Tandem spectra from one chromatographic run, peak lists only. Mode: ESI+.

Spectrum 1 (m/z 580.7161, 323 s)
strong (>30%): 88.1141 527.4923 545.4909 563.4982 580.7182
medium (5-30%): 89.1156 95.0843 100.1098 321.2643 413.2995 431.3878 507.2756 527.4664 545.5224 563.3466 563.4404
weak (<5%): 102.1294 536.4734

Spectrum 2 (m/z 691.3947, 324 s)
strong (>30%): 184.0732 185.0758
medium (5-30%): 186.0773 691.3950
weak (<5%): 124.9988 673.5558

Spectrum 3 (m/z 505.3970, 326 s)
strong (>30%): 59.0629 505.4007
medium (5-30%): 470.3778
weak (<5%): 83.0869 115.0855 392.2351 445.3677 488.3694 488.4302

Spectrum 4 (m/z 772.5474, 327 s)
strong (>30%): 772.5462
medium (5-30%): 184.0733 712.5438
weak (<5%): 388.2657 502.3076 653.4461 653.4698 654.4850 669.4330 689.5628 711.5554 713.4416 737.4960 741.5088 755.4257

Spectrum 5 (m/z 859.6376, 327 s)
strong (>30%): 413.2655 859.6400
medium (5-30%): 469.3568 777.5178
weak (<5%): 184.0748 391.2909 718.4454 731.5271 752.5159 776.5085

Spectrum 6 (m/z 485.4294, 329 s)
strong (>30%): 485.4284
medium (5-30%): 59.0627 271.2864 450.4161
weak (<5%): 467.3572

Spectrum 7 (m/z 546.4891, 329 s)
strong (>30%): 100.1133
medium (5-30%): 155.1175 156.1096 270.2738
weak (<5%): 88.1142 191.1270

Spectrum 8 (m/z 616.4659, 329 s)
strong (>30%): 557.3919 616.4717
medium (5-30%): 557.1625 557.3705
weak (<5%): 100.1156 104.1084 483.1177 498.1468 556.4109 557.1269 565.3472 614.1815

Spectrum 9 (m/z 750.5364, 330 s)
strong (>30%): 567.4965 691.4828 692.5153
medium (5-30%): 184.0726 450.3023 566.5005 690.4778
weak (<5%): 451.2852 502.3184 503.3210 504.3418 527.5057 566.4832 567.4352 730.5418 731.5413

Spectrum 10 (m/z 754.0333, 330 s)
strong (>30%): 184.0733
medium (5-30%): 569.4532 570.4566 571.4589 694.4492 695.4557 730.5397 752.5238 754.0221
weak (<5%): 86.0972 125.0006 146.9827 548.4739 549.4701 693.4421 717.4467 731.5200 731.5500 752.1162 752.1862

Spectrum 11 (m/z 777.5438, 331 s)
strong (>30%): 594.4573 718.4513 719.5687 752.5199
medium (5-30%): 146.9827 184.0725 569.4567 572.4794 593.4531 619.4622 693.4485 717.4499 743.4554 753.5281
weak (<5%): 372.0980 731.5393

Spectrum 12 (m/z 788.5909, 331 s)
strong (>30%): 730.5359
medium (5-30%): 184.0730 788.5892
weak (<5%): 599.5054

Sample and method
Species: Homo sapiens
Study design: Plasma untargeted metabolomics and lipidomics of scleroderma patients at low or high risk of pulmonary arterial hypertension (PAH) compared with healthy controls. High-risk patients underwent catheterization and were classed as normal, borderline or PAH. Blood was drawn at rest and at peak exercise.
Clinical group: healthy control
Method: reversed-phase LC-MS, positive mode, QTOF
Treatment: peak exercise
Material: plasma
Study: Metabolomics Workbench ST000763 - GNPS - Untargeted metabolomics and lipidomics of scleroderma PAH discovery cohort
